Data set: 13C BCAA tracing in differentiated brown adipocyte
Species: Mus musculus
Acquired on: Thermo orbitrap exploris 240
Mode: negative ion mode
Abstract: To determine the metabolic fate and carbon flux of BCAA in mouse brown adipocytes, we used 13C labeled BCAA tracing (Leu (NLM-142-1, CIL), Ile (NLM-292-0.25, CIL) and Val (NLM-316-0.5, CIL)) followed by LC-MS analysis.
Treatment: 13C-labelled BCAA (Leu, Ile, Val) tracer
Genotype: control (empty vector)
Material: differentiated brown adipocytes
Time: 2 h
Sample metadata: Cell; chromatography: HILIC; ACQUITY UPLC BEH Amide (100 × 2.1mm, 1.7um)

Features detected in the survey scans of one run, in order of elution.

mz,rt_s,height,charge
175.0612,70,1.9e5,-
323.0097,70,1.8e5,-
460.8481,70,1.5e5,-
331.8882,70,1.5e5,-
133.0507,70,1.1e5,-
201.0585,70,1.1e5,-
213.0347,70,1.1e5,-
519.2967,70,9.8e4,-
335.1715,70,9.6e4,-
417.9318,70,7.4e4,-
161.0356,70,7.1e4,-
190.9440,71,6.9e5,-
202.0908,71,3.7e5,-
188.9628,71,3.0e5,-
193.1080,71,2.6e5,-
180.8420,71,1.8e5,-
425.0590,71,1.7e5,-
185.0126,71,1.4e5,-
313.0295,71,1.2e5,-
141.9146,71,1.0e5,-
163.8965,72,7.6e5,-
101.0244,72,4.4e5,-
79.9573,72,3.1e5,-
292.8576,72,2.3e5,-
290.8599,72,1.8e5,-
188.9648,72,1.7e5,-
143.9126,72,1.6e5,-
311.1447,72,1.2e5,-
333.8519,72,1.2e5,-
226.8819,72,1.2e5,-
489.8642,72,1.1e5,-
224.8838,72,1.1e5,-
181.8684,72,1.1e5,-
179.8706,72,1.0e5,-
165.8944,73,8.5e5,-
249.1133,73,2.8e5,-
129.0922,73,2.1e5,-
178.8442,73,1.7e5,-
202.0546,73,1.3e5,-
315.0276,73,1.2e5,-
193.0721,73,1.2e5,-
405.0191,73,8.3e4,-
483.1347,73,7.3e4,-
202.0605,74,3.4e5,-
423.0619,74,2.3e5,-
269.0800,74,2.2e5,-
296.0990,74,2.0e5,-
278.0566,74,1.6e5,-
370.9874,74,1.6e5,-
150.0232,74,1.5e5,-
372.9844,74,1.1e5,-
290.9690,74,1.0e5,-
241.0730,74,1.0e5,-
185.1184,74,8.9e4,-
120.0487,74,7.4e4,-
163.0400,75,4.0e5,-
306.1561,75,1.8e5,-
131.0619,75,1.5e5,-
244.0245,75,1.4e5,-
99.0088,75,1.3e5,-
202.0325,75,9.0e4,-
293.1761,75,4.5e5,1
356.1711,75,2.7e5,-
293.1245,75,1.9e5,-
202.0976,75,1.7e5,-
202.0508,75,1.5e5,-
207.0049,75,1.2e5,-
340.9960,75,1.1e5,-
558.9575,75,9.1e4,-
325.1143,75,8.8e4,-
229.1446,76,2.0e5,-
295.9913,76,1.4e5,-
293.9944,76,1.4e5,-
203.9625,76,1.0e5,-
135.9710,76,9.7e4,-
342.9929,76,8.6e4,-
325.0351,76,8.4e4,-
203.0756,77,5.5e5,-
278.1220,77,4.6e5,-
422.0779,77,1.5e5,-
424.0747,77,1.3e5,-
245.8949,77,8.6e4,-
347.9712,77,7.8e4,-
560.9548,77,7.5e4,-
295.1149,78,3.8e5,-
106.0776,78,3.5e5,-
79.9573,78,3.3e5,-
252.1009,78,2.8e5,-
292.1406,78,2.1e5,-
101.0356,78,2.1e5,-
231.0637,78,1.9e5,-
351.0103,78,1.7e5,-
267.1295,78,1.1e5,-
346.0128,78,7.9e4,-
169.0061,78,7.1e4,-
202.0604,79,4.9e5,-
164.0564,79,2.4e5,-
233.0531,79,2.1e5,-
321.0053,79,1.8e5,-
368.2019,79,1.5e5,-
